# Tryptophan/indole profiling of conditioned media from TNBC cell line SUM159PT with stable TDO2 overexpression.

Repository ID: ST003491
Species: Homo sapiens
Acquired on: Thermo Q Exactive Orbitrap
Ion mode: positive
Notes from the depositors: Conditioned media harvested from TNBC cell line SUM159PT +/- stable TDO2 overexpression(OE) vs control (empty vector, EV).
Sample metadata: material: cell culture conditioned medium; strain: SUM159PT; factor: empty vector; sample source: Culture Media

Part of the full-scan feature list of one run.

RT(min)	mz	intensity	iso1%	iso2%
0.03	98.512	5.2e6	-	-
0.11	83.060	5.0e6	-	-
0.12	98.512	3.8e6	-	-
0.14	113.964	2.6e6	-	-
0.15	90.526	2.3e6	-	-
0.17	98.512	3.5e6	-	-
0.18	113.964	3.0e6	-	-
0.18	110.020	3.5e6	-	-
0.20	98.512	4.4e6	0	-
0.22	83.060	5.4e6	-	-
0.22	110.020	2.8e6	-	-
0.24	83.060	3.5e6	-	-
0.26	170.096	6.8e5	-	-
0.29	102.034	1.8e6	-	-
0.30	90.526	2.3e6	-	-
0.31	113.964	2.7e6	-	-
0.31	139.982	1.8e6	-	-
0.31	118.086	1.5e6	-	-
0.31	170.096	7.0e5	-	-
0.31	83.060	5.1e6	-	-
0.31	76.039	1.3e6	-	-
0.33	90.526	2.8e6	-	-
0.36	83.060	4.3e6	-	-
0.41	110.020	3.5e6	-	-
0.41	76.039	1.1e6	-	-
0.42	90.526	2.8e6	-	-
0.42	98.512	3.8e6	-	-
0.44	170.096	7.0e5	-	-
0.47	139.982	1.7e6	-	-
0.47	118.086	1.3e6	-	-
0.47	76.039	1.2e6	-	-
0.54	89.507	1.8e6	-	-
0.54	73.531	1.5e6	-	-
0.54	207.985	7.5e5	-	-
0.54	83.536	5.1e6	-	-
0.55	158.003	2.6e7	4	1
0.55	130.008	1.5e7	3	6
0.55	148.018	5.9e6	-	-
0.55	171.034	3.2e6	6	34
0.55	74.032	1.6e6	-	-
